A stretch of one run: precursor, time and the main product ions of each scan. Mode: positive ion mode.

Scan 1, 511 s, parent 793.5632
793.5649 ... 100.0
551.5029 ... 2.0
739.4594 ... 1.7
108.0887 ... 1.5
240.9161 ... 1.3
550.6114 ... 1.3
124.0811 ... 1.3
400.2570 ... 1.2
493.1930 ... 1.2
552.5147 ... 1.2
128.0743 ... 1.2
515.2701 ... 1.2
756.3536 ... 1.1
523.4655 ... 1.1

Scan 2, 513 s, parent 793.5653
793.5640 ... 100.0
406.3268 ... 10.2
146.0912 ... 7.3
407.3365 ... 6.6
551.4976 ... 6.1
496.4296 ... 4.7
188.1077 ... 4.6
232.1297 ... 3.7
481.8990 ... 3.7
187.7861 ... 3.6
272.9807 ... 3.6
299.2544 ... 3.6
175.1433 ... 3.5
400.2489 ... 3.4

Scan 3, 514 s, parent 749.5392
749.5373 ... 100.0
195.0029 ... 10.2
176.9937 ... 2.9
747.5080 ... 2.6
146.0937 ... 2.4
102.0756 ... 2.0
81.0685 ... 1.9
579.5351 ... 1.7
467.3114 ... 1.7
196.0059 ... 1.6
172.0914 ... 1.6
679.4522 ... 1.6
746.4958 ... 1.5
173.1152 ... 1.5

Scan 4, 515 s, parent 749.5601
749.5596 ... 100.0
195.0083 ... 28.3
419.2650 ... 4.4
196.0112 ... 4.0
579.5466 ... 3.8
746.5198 ... 3.5
745.5070 ... 3.2
82.0744 ... 3.1
416.3029 ... 3.0
160.1102 ... 2.9
563.3930 ... 2.9
95.0882 ... 2.8
191.7927 ... 2.8
662.4583 ... 2.8

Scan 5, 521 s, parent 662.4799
662.4777 ... 100.0
301.1306 ... 9.7
185.0962 ... 5.9
167.1028 ... 5.4
129.1003 ... 5.3
195.1855 ... 5.1
217.7486 ... 5.0
212.0978 ... 4.9
140.0686 ... 4.9
158.9608 ... 4.9
109.0647 ... 4.6
406.2828 ... 4.6
299.1984 ... 4.6
468.5234 ... 4.5

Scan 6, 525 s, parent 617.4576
617.4579 ... 100.0
331.9557 ... 10.8
558.0214 ... 8.9
477.9983 ... 8.3
563.3715 ... 6.5
540.0046 ... 6.4
269.9568 ... 6.3
140.9050 ... 5.4
516.3497 ... 5.4
194.0683 ... 5.3
195.0110 ... 5.3
158.1198 ... 5.0
241.0985 ... 5.0
289.0913 ... 5.0

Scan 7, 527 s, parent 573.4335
573.4333 ... 100.0
184.8954 ... 2.2
300.8906 ... 2.2
293.2126 ... 1.9
529.2903 ... 1.8
334.1884 ... 1.7
387.2602 ... 1.6
138.9017 ... 1.6
251.8274 ... 1.5
465.0693 ... 1.5
177.1113 ... 1.5
301.1114 ... 1.5
365.9555 ... 1.5
367.2662 ... 1.5

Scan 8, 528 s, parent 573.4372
573.4333 ... 100.0
560.1691 ... 8.1
111.1190 ... 6.8
163.1538 ... 6.8
235.1322 ... 6.0
124.0812 ... 5.9
138.9040 ... 5.9
221.1624 ... 5.8
164.9202 ... 5.6
513.3456 ... 5.5
529.2949 ... 5.5
308.0569 ... 5.5
571.3279 ... 5.5
184.9829 ... 5.3

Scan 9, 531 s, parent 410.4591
410.4611 ... 100.0
299.2478 ... 30.1
214.2445 ... 20.6
84.0792 ... 12.7
283.1081 ... 10.4
300.2518 ... 9.6
301.1034 ... 9.3
181.0378 ... 8.2
166.0180 ... 7.8
242.2796 ... 7.7
134.0672 ... 7.3
109.0992 ... 6.8
332.9333 ... 6.8
326.3286 ... 6.5

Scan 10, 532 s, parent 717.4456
194.9975 ... 100.0
523.4548 ... 12.7
717.4420 ... 11.1
545.4424 ... 5.6
165.1047 ... 5.3
197.0009 ... 5.3
87.0432 ... 5.2
524.4613 ... 4.6
137.1343 ... 4.6
274.1685 ... 4.5
168.1016 ... 4.4
113.0582 ... 4.3
219.1117 ... 4.3
599.4935 ... 4.3

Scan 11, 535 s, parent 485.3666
485.3675 ... 100.0
228.2235 ... 7.0
348.1883 ... 6.5
219.0499 ... 6.4
158.0400 ... 5.6
147.1099 ... 5.5
300.9021 ... 5.5
301.1351 ... 5.4
359.7683 ... 5.2
210.0501 ... 5.0
174.0688 ... 4.8
91.1277 ... 4.8
113.9668 ... 4.8
155.1024 ... 4.8

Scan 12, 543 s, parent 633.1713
633.1722 ... 100.0
329.2519 ... 11.0
301.0659 ... 10.4
357.0759 ... 10.4
356.0837 ... 10.2
287.0144 ... 9.4
358.0819 ... 8.8
355.0885 ... 8.1
226.0473 ... 6.9
373.1225 ... 5.4
285.0200 ... 5.1
225.0527 ... 5.0
361.0390 ... 5.0
612.4313 ... 5.0

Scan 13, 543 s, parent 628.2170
355.0836 ... 100.0
223.0718 ... 74.8
356.0808 ... 71.4
285.0198 ... 69.5
299.0721 ... 62.7
359.0386 ... 56.6
281.0633 ... 55.9
225.0484 ... 44.5
343.2317 ... 26.5
371.1132 ... 26.3
357.0893 ... 25.6
372.1166 ... 24.6
124.0854 ... 24.4
300.0720 ... 23.9

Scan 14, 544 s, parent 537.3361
537.3365 ... 100.0
256.2779 ... 11.3
535.3457 ... 8.7
525.3817 ... 7.7
165.1257 ... 6.7
327.2364 ... 6.4
95.0923 ... 6.3
108.0488 ... 6.3
140.0792 ... 6.2
356.2802 ... 6.2
341.2304 ... 6.1
497.3550 ... 6.0
221.1409 ... 5.9
257.2350 ... 5.9

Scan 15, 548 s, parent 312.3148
312.3142 ... 100.0
102.0903 ... 12.9
80.0488 ... 8.3
158.1525 ... 6.6
160.9643 ... 6.5
172.0754 ... 6.2
238.1147 ... 6.1
150.1192 ... 5.9
267.1005 ... 5.9
195.0766 ... 5.7
107.0645 ... 5.6
272.1371 ... 5.6
285.1002 ... 5.6
57.0034 ... 5.5

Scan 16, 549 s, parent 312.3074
312.3065 ... 100.0
89.0757 ... 18.3
230.1314 ... 17.4
179.0637 ... 16.0
109.0932 ... 14.6
116.1040 ... 13.6
88.0673 ... 13.2
102.0831 ... 12.0
275.2639 ... 11.7
212.0885 ... 11.5
88.0823 ... 11.3
49.9395 ... 11.1
292.1542 ... 11.1
100.0671 ... 11.0

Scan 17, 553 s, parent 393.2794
149.0161 ... 100.0
393.2801 ... 36.3
150.0207 ... 21.2
121.0365 ... 8.0
151.0542 ... 7.1
391.1864 ... 7.0
345.2968 ... 6.5
107.0694 ... 6.4
346.1432 ... 6.2
348.2211 ... 6.1
136.0611 ... 5.4
140.0608 ... 5.4
151.0266 ... 5.4
132.0015 ... 5.3

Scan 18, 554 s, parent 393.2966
149.0237 ... 100.0
393.2953 ... 14.6
150.0247 ... 10.7
391.3129 ... 6.6
97.0318 ... 6.5
251.0702 ... 6.0
66.0626 ... 5.9
130.0933 ... 5.3
240.9096 ... 5.3
167.0362 ... 5.2
136.0600 ... 5.1
167.0666 ... 5.0
345.2008 ... 5.0
332.0505 ... 4.9

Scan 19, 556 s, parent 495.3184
495.3149 ... 100.0
184.8950 ... 6.5
147.0499 ... 4.9
187.0476 ... 4.8
422.2867 ... 4.7
256.2695 ... 4.6
376.2628 ... 4.6
184.9951 ... 4.5
230.2585 ... 4.5
467.8943 ... 4.5
132.0717 ... 4.4
475.4065 ... 4.2
158.9667 ... 4.1
267.0837 ... 4.1

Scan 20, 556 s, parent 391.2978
149.0290 ... 100.0
391.2929 ... 23.9
150.0276 ... 18.4
136.0677 ... 16.8
389.3464 ... 13.0
333.1766 ... 11.9
119.0556 ... 11.8
128.9626 ... 11.6
282.1808 ... 11.1
143.0896 ... 10.8
184.8915 ... 10.4
310.1443 ... 10.2
389.2642 ... 9.9
109.0332 ... 9.4

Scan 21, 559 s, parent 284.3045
284.3037 ... 100.0
266.2925 ... 12.3
84.0837 ... 9.9
85.1008 ... 7.6
193.0977 ... 5.7
83.0900 ... 5.6
238.0993 ... 5.4
98.1015 ... 5.3
175.1590 ... 5.3
112.1137 ... 5.2
214.1013 ... 5.2
97.0702 ... 5.1
111.1223 ... 5.1
139.8305 ... 5.1

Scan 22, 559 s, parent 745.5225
195.0095 ... 100.0
745.5201 ... 23.0
551.5178 ... 11.5
196.0128 ... 10.8
553.5225 ... 7.6
671.4858 ... 6.8
409.7954 ... 6.2
475.2537 ... 6.1
573.5040 ... 6.1
186.1313 ... 6.0
117.0921 ... 5.4
176.9970 ... 5.2
552.5270 ... 5.2
551.5784 ... 5.1

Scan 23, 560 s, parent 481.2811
481.2791 ... 100.0
478.2461 ... 8.9
152.0561 ... 8.0
367.9023 ... 8.0
389.2628 ... 8.0
241.1183 ... 7.6
381.1204 ... 7.6
413.2440 ... 7.5
256.2900 ... 7.3
303.8265 ... 7.3
216.9182 ... 7.2
423.2899 ... 7.1
343.2222 ... 7.0
162.9013 ... 6.8

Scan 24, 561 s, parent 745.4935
195.0014 ... 100.0
551.5018 ... 16.9
745.4933 ... 15.2
573.4874 ... 10.9
182.7819 ... 7.3
574.4861 ... 7.2
197.0116 ... 6.2
563.3617 ... 5.3
641.4447 ... 5.2
552.4998 ... 5.1
313.1943 ... 5.0
267.1736 ... 4.7
80.0545 ... 4.6
143.1047 ... 4.3

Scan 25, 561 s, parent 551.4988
551.5013 ... 100.0
109.1017 ... 41.9
184.8941 ... 39.1
298.3545 ... 33.0
143.0001 ... 32.3
81.0679 ... 30.1
471.0826 ... 28.3
165.0880 ... 27.2
267.1564 ... 25.8
413.2763 ... 25.5
220.9952 ... 25.1
153.0972 ... 24.7
179.1769 ... 24.7
399.7019 ... 24.0

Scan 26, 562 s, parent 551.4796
551.4857 ... 100.0
95.0846 ... 98.5
140.0654 ... 55.2
126.1375 ... 53.7
136.0619 ... 51.5
298.3269 ... 50.8
219.0655 ... 50.0
358.1379 ... 49.3
460.3302 ... 45.6
271.2541 ... 42.7
353.1819 ... 41.9
497.0753 ... 41.9
453.8913 ... 41.2
184.8821 ... 40.5

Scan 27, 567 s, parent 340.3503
340.3516 ... 100.0
88.0738 ... 11.5
184.8848 ... 5.3
116.1045 ... 4.6
105.0333 ... 4.4
170.1303 ... 4.1
114.0891 ... 3.9
159.0180 ... 3.9
186.1384 ... 3.8
301.8305 ... 3.8
296.1349 ... 3.7
141.0723 ... 3.6
229.1490 ... 3.5
256.2584 ... 3.5

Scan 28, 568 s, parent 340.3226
340.3224 ... 100.0
88.0703 ... 10.9
144.1348 ... 9.8
271.2180 ... 8.7
324.6844 ... 8.6
121.0911 ... 8.5
256.0944 ... 7.8
237.0787 ... 7.7
100.0631 ... 7.5
302.1203 ... 7.5
196.1034 ... 7.3
107.0718 ... 7.2
188.9926 ... 7.2
245.1594 ... 7.2

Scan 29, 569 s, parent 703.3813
194.9836 ... 100.0
509.4071 ... 14.2
355.0322 ... 14.1
703.3812 ... 8.6
223.0413 ... 8.0
362.2131 ... 7.8
79.0577 ... 7.4
299.0424 ... 7.2
510.3993 ... 7.2
255.1378 ... 7.0
563.4412 ... 7.0
146.1008 ... 6.8
89.0516 ... 6.3
188.0865 ... 6.1

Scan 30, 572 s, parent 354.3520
354.3528 ... 100.0
284.2775 ... 56.0
88.0705 ... 9.1
130.1131 ... 8.6
285.2792 ... 7.8
201.1148 ... 5.2
137.0884 ... 5.1
86.0918 ... 5.0
89.0721 ... 5.0
309.1635 ... 4.8
230.1224 ... 4.8
261.0788 ... 4.7
95.0917 ... 4.6
189.1206 ... 4.4

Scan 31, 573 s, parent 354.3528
354.3531 ... 100.0
284.2804 ... 46.0
285.2779 ... 14.7
158.1524 ... 12.5
286.2927 ... 10.7
230.1310 ... 10.2
294.8998 ... 10.0
165.1511 ... 9.6
188.0588 ... 9.6
120.0767 ... 9.4
162.9995 ... 9.3
165.0847 ... 9.3
188.1434 ... 8.7
214.2365 ... 8.7

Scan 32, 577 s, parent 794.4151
794.4260 ... 100.0
380.1830 ... 78.1
175.1018 ... 76.7
496.2556 ... 74.5
389.1930 ... 69.7
467.2275 ... 64.9
124.0632 ... 55.7
313.1454 ... 52.2
699.3563 ... 51.7
102.0482 ... 50.0
525.2653 ... 50.0
728.3861 ... 50.0
380.6862 ... 47.8
188.0741 ... 46.1

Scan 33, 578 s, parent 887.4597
887.4619 ... 100.0
645.2618 ... 14.7
885.9006 ... 9.3
885.4156 ... 7.2
409.6593 ... 7.1
622.6776 ... 6.8
820.3909 ... 6.5
449.9142 ... 5.8
646.2726 ... 5.6
117.0795 ... 5.6
172.0936 ... 5.4
72.9600 ... 5.3
115.0589 ... 5.3
795.4688 ... 5.3

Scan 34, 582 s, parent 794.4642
794.4615 ... 100.0
496.2881 ... 74.0
409.2319 ... 60.4
173.1009 ... 56.4
89.0520 ... 54.8
175.1188 ... 48.4
438.2416 ... 48.0
583.8382 ... 42.0
487.2770 ... 41.2
380.7137 ... 40.4
117.0820 ... 39.2
517.9502 ... 38.8
437.2377 ... 38.0
737.4318 ... 37.6

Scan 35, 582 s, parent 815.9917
815.9895 ... 100.0
117.0851 ... 38.6
814.4633 ... 38.1
505.2889 ... 31.5
563.3255 ... 28.3
146.0847 ... 27.2
186.1068 ... 24.8
291.1925 ... 23.1
435.2407 ... 23.1
728.4209 ... 22.1
390.2301 ... 19.9
545.6728 ... 19.1
795.4888 ... 18.6
116.0752 ... 18.2

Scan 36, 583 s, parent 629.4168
629.4177 ... 100.0
525.2853 ... 18.2
409.2096 ... 17.9
389.2024 ... 17.0
516.2888 ... 15.3
117.0772 ... 14.3
554.3005 ... 13.4
146.0778 ... 12.7
102.0548 ... 12.1
605.2901 ... 12.1
518.2690 ... 12.0
124.0611 ... 11.8
168.0880 ... 11.4
235.1268 ... 11.4

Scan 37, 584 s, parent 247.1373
124.0724 ... 100.0
148.0697 ... 37.7
125.0753 ... 34.8
107.0479 ... 22.7
165.0922 ... 14.9
88.0696 ... 13.7
229.1561 ... 12.5
106.0745 ... 12.1
114.1222 ... 12.1
189.0902 ... 10.9
202.1923 ... 10.9
173.1097 ... 10.7
166.0569 ... 10.2
157.0679 ... 9.3

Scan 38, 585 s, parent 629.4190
629.4194 ... 100.0
244.1368 ... 11.3
220.9805 ... 10.6
467.2470 ... 10.2
409.2187 ... 9.0
554.3015 ... 8.9
612.3624 ... 8.0
175.1119 ... 7.3
554.8115 ... 7.3
525.2804 ... 7.1
447.2388 ... 7.0
380.1996 ... 6.8
579.2216 ... 6.6
210.0948 ... 6.5

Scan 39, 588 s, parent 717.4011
194.9859 ... 100.0
523.4185 ... 25.3
717.3987 ... 19.2
612.3645 ... 13.0
435.2369 ... 11.3
117.0796 ... 10.6
524.4242 ... 10.0
583.8398 ... 9.6
175.1140 ... 9.0
353.8626 ... 8.2
714.9320 ... 8.2
577.3114 ... 8.0
567.0219 ... 7.9
124.0744 ... 7.6

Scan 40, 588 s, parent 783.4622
783.4606 ... 100.0
467.2628 ... 33.5
409.2310 ... 29.3
168.0899 ... 27.6
177.0964 ... 26.8
612.3519 ... 25.1
438.2418 ... 25.0
737.4341 ... 21.4
117.0795 ... 20.8
554.3182 ... 20.3
583.3578 ... 19.5
175.1023 ... 19.2
377.2204 ... 19.1
221.1232 ... 18.8

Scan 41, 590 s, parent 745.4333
194.9850 ... 100.0
745.4235 ... 27.0
641.3999 ... 26.0
447.2553 ... 24.0
743.9222 ... 23.7
331.1783 ... 23.3
467.2662 ... 22.2
583.8360 ... 21.5
743.1688 ... 21.3
438.2488 ... 19.9
496.7718 ... 18.1
409.2280 ... 17.2
429.2492 ... 17.2
195.9870 ... 17.0

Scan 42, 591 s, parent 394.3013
394.3013 ... 100.0
134.0806 ... 17.1
323.2241 ... 3.5
322.2153 ... 3.3
135.0841 ... 2.0
355.2025 ... 1.1
324.2249 ... 0.8
336.2256 ... 0.7
106.0522 ... 0.7
133.0738 ... 0.6
282.1930 ... 0.5
323.2635 ... 0.5

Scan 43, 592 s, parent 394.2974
394.2974 ... 100.0
134.0795 ... 19.8
323.2191 ... 4.9
322.2110 ... 4.6
135.0828 ... 2.8
106.0526 ... 1.3
282.1887 ... 1.0
355.2013 ... 1.0
324.2227 ... 0.9
251.1394 ... 0.9
323.2591 ... 0.6
83.0787 ... 0.6
349.1932 ... 0.6
308.1945 ... 0.6

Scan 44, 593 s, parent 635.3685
635.3694 ... 100.0
380.1864 ... 7.7
563.3083 ... 6.4
509.2415 ... 5.0
438.2320 ... 5.0
496.7697 ... 4.7
228.7902 ... 4.1
139.0644 ... 3.9
416.2181 ... 3.9
408.1991 ... 3.8
525.2908 ... 3.7
633.3280 ... 3.6
184.0060 ... 3.5
249.0934 ... 3.5

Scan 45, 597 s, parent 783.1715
783.1649 ... 100.0
409.2125 ... 75.5
173.0775 ... 31.0
780.1602 ... 29.0
438.7270 ... 27.3
670.3625 ... 27.1
215.1154 ... 25.6
278.9686 ... 25.2
525.2850 ... 25.2
157.0818 ... 24.7
779.4116 ... 24.1
781.0914 ... 24.1
554.2959 ... 23.4
670.8513 ... 23.4

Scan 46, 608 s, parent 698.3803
698.3817 ... 100.0
409.2075 ... 26.2
117.0726 ... 21.5
523.4038 ... 20.1
409.7138 ... 14.9
102.0528 ... 13.5
371.1949 ... 12.2
525.2717 ... 11.9
621.3311 ... 11.8
488.2587 ... 11.7
487.7993 ... 11.6
445.2202 ... 11.3
146.0712 ... 11.0
299.2112 ... 10.7

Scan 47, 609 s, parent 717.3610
194.9735 ... 100.0
717.3594 ... 23.1
523.3904 ... 15.5
450.5534 ... 11.9
547.5947 ... 11.6
99.0676 ... 10.0
117.0736 ... 9.9
380.1887 ... 9.7
255.1209 ... 9.5
518.7817 ... 9.3
264.1325 ... 9.2
195.9756 ... 9.1
294.1393 ... 9.1
621.3331 ... 9.1

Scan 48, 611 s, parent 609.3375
609.3429 ... 100.0
607.3519 ... 17.6
605.0483 ... 14.4
208.0896 ... 13.1
415.9846 ... 12.6
380.2072 ... 12.4
607.3046 ... 12.0
277.0859 ... 11.6
175.1156 ... 11.3
210.9727 ... 11.3
395.1695 ... 11.1
415.1539 ... 11.1
606.8246 ... 11.1
317.0389 ... 10.9

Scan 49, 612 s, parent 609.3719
609.3713 ... 100.0
506.3038 ... 13.8
566.4262 ... 13.2
607.3309 ... 12.5
389.2222 ... 12.4
607.3743 ... 12.2
497.3109 ... 12.0
505.3024 ... 12.0
124.0710 ... 11.8
205.0512 ... 11.8
582.8179 ... 11.7
108.0776 ... 11.5
376.1937 ... 11.3
303.1510 ... 11.0

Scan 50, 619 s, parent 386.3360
386.3358 ... 100.0
221.0042 ... 13.3
114.0912 ... 8.7
340.0887 ... 8.2
171.0135 ... 8.1
112.0811 ... 7.7
176.0597 ... 7.6
384.2916 ... 7.3
293.1193 ... 7.0
272.2140 ... 6.8
165.1172 ... 6.7
219.0982 ... 6.7
384.3574 ... 6.7
135.0998 ... 6.6

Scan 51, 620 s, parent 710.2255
710.2227 ... 100.0
707.1372 ... 83.5
707.4832 ... 49.5
706.8052 ... 41.1
117.0891 ... 38.4
641.4263 ... 31.1
708.1398 ... 27.8
707.8552 ... 23.5
313.1993 ... 22.9
642.4236 ... 22.5
707.7996 ... 20.7
467.3084 ... 19.8
583.8932 ... 19.8
371.2484 ... 19.0

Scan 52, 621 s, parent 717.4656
195.0013 ... 100.0
554.3779 ... 32.3
151.0869 ... 27.4
467.3066 ... 25.9
124.0803 ... 23.4
153.0972 ... 20.9
700.4540 ... 19.6
175.1297 ... 17.5
606.3984 ... 17.1
313.1859 ... 16.9
429.2937 ... 16.5
640.4360 ... 15.6
713.6901 ... 15.0
699.4495 ... 14.8

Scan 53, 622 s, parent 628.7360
628.7432 ... 100.0
619.3707 ... 20.0
447.2749 ... 15.1
244.1558 ... 14.8
390.2415 ... 14.6
400.7651 ... 14.4
215.1186 ... 13.6
433.2630 ... 12.9
584.3922 ... 12.7
545.3351 ... 12.3
525.8495 ... 12.1
146.0937 ... 12.0
462.4679 ... 12.0
371.2365 ... 11.6

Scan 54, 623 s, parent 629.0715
629.0701 ... 100.0
467.2870 ... 20.7
91.0629 ... 14.3
175.1242 ... 13.8
139.0658 ... 10.6
525.3215 ... 10.6
365.1565 ... 10.4
612.8824 ... 10.4
108.0831 ... 10.3
158.1346 ... 10.1
554.3428 ... 10.0
186.1168 ... 9.7
242.8468 ... 9.7
505.3340 ... 9.7

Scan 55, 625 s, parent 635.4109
635.4128 ... 100.0
633.4449 ... 11.7
467.8008 ... 10.0
287.1844 ... 9.9
123.0375 ... 9.7
547.4305 ... 9.5
633.3892 ... 9.4
177.1087 ... 8.8
117.0840 ... 8.6
389.2200 ... 8.1
603.3612 ... 8.1
620.5624 ... 8.1
460.2699 ... 8.0
79.0255 ... 7.9

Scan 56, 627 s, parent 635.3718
635.3705 ... 100.0
140.0514 ... 18.4
633.3689 ... 18.4
509.2542 ... 12.0
449.7385 ... 10.1
210.1259 ... 9.6
299.0911 ... 9.2
266.1292 ... 8.8
347.1826 ... 8.8
633.7099 ... 8.8
383.1283 ... 8.7
194.8429 ... 8.5
152.0558 ... 8.4
371.1998 ... 8.4

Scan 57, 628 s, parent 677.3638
677.3593 ... 100.0
117.0770 ... 23.3
641.3487 ... 20.2
137.0937 ... 19.3
108.0737 ... 17.0
139.0651 ... 16.2
153.0770 ... 15.8
244.1299 ... 15.8
146.0765 ... 15.6
380.6938 ... 15.6
373.1837 ... 15.4
635.9927 ... 15.2
512.2681 ... 14.5
81.0179 ... 14.3

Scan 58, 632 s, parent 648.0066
648.0021 ... 100.0
438.2254 ... 33.1
233.1367 ... 25.6
563.2924 ... 25.4
574.2928 ... 21.1
175.1053 ... 20.5
505.2791 ... 16.9
612.8158 ... 15.0
408.1876 ... 14.1
389.1775 ... 13.7
623.3232 ... 13.7
584.3062 ... 13.5
188.0705 ... 13.3
364.9445 ... 13.0

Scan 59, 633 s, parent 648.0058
648.0081 ... 100.0
496.2523 ... 22.3
380.6874 ... 20.8
525.2668 ... 20.2
583.3054 ... 20.2
109.0552 ... 19.1
554.2995 ... 19.1
516.2718 ... 18.7
267.1394 ... 18.1
389.1853 ... 17.9
117.0708 ... 15.0
438.2126 ... 15.0
493.2622 ... 15.0
460.2382 ... 14.7

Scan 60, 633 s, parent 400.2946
400.2953 ... 100.0
172.1071 ... 9.6
284.2089 ... 8.7
173.1041 ... 5.6
158.9436 ... 5.4
309.1435 ... 5.4
287.1601 ... 5.3
354.0528 ... 5.1
125.0446 ... 4.7
343.1652 ... 4.7
358.2693 ... 4.7
233.0361 ... 4.6
255.0569 ... 4.5
313.2076 ... 4.4

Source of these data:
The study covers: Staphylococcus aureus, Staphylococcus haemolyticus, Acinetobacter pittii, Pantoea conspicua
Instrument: maXis
Extract: 50% methanol
Method: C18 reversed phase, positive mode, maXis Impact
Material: bacterial isolate extract
Title: Metabolome vs Metagenome Project
Repository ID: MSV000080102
